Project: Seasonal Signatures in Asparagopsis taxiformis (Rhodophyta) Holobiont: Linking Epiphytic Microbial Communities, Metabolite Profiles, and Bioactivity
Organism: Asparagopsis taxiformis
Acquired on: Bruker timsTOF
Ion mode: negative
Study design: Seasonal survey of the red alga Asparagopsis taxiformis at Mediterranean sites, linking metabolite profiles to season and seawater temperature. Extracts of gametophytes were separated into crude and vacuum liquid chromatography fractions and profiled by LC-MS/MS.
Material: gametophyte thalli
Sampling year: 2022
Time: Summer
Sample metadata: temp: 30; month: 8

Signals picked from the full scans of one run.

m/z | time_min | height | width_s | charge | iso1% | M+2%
844.8308 | 9.18 | 7.5e3 | 17 | 1 | 28 | 35
842.8340 | 9.18 | 6.3e3 | 15 | 1 | 24 | -
880.8056 | 9.18 | 6.0e3 | 17 | - | - | -
824.9406 | 9.18 | 4.7e3 | 19 | - | - | -
281.2489 | 9.21 | 1.6e5 | 10 | 1 | 19 | -
240.7925 | 9.21 | 2.0e4 | 111 | - | - | -
591.4633 | 9.21 | 1.9e4 | 58 | 1 | 40 | 11
295.2647 | 9.23 | 1.5e4 | 9 | 1 | 22 | -
772.8746 | 9.23 | 8.1e3 | 19 | 1 | 25 | 65
770.8779 | 9.23 | 4.8e3 | 19 | - | - | -
533.3126 | 9.23 | 4.7e3 | 5 | - | - | -
695.3125 | 9.26 | 6.1e4 | 5 | 1 | 41 | -
682.3013 | 9.26 | 1.3e4 | 5 | - | - | -
736.8992 | 9.26 | 1.1e4 | 18 | 1 | 23 | 46
890.8249 | 9.26 | 6.5e3 | 18 | 1 | 25 | -
569.2254 | 9.26 | 5.9e3 | 19 | 1 | 34 | -
172.9106 | 9.29 | 6.7e4 | 67 | - | - | -
516.2885 | 9.29 | 1.1e4 | 24 | 1 | 30 | -
186.9264 | 9.29 | 8.7e3 | 68 | - | - | -
734.9016 | 9.29 | 6.3e3 | 19 | 1 | 29 | -
496.2823 | 9.29 | 4.6e3 | 24 | 1 | 35 | -
127.0015 | 9.29 | 4.4e3 | 72 | - | - | -
926.7947 | 9.29 | 4.1e3 | 12 | - | - | -
780.9100 | 9.29 | 3.8e3 | 14 | - | - | -
126.9051 | 9.33 | 2.9e6 | 90 | - | - | -
700.3246 | 9.33 | 1.1e5 | 22 | 1 | 32 | 5
269.2490 | 9.33 | 6.0e4 | 9 | 1 | 17 | -
782.8882 | 9.33 | 6.0e4 | 14 | 1 | 23 | 68
242.7904 | 9.33 | 2.5e4 | 97 | - | - | -
818.8636 | 9.33 | 2.4e4 | 17 | 1 | 25 | 94
828.8926 | 9.33 | 1.2e4 | 17 | 1 | 24 | 74
529.0786 | 9.33 | 9.1e3 | 17 | 1 | 25 | 69
822.8587 | 9.33 | 8.5e3 | 17 | 1 | 22 | 20
666.3030 | 9.33 | 8.1e3 | 22 | 1 | 37 | -
786.8826 | 9.33 | 7.7e3 | 14 | - | - | -
606.4823 | 9.33 | 6.8e3 | 56 | - | - | -
842.9072 | 9.33 | 6.5e3 | 19 | 1 | 26 | 65
476.2760 | 9.33 | 6.1e3 | 24 | 1 | 36 | -
910.7992 | 9.33 | 4.8e3 | 16 | - | - | -
864.8122 | 9.33 | 4.4e3 | 22 | - | - | -
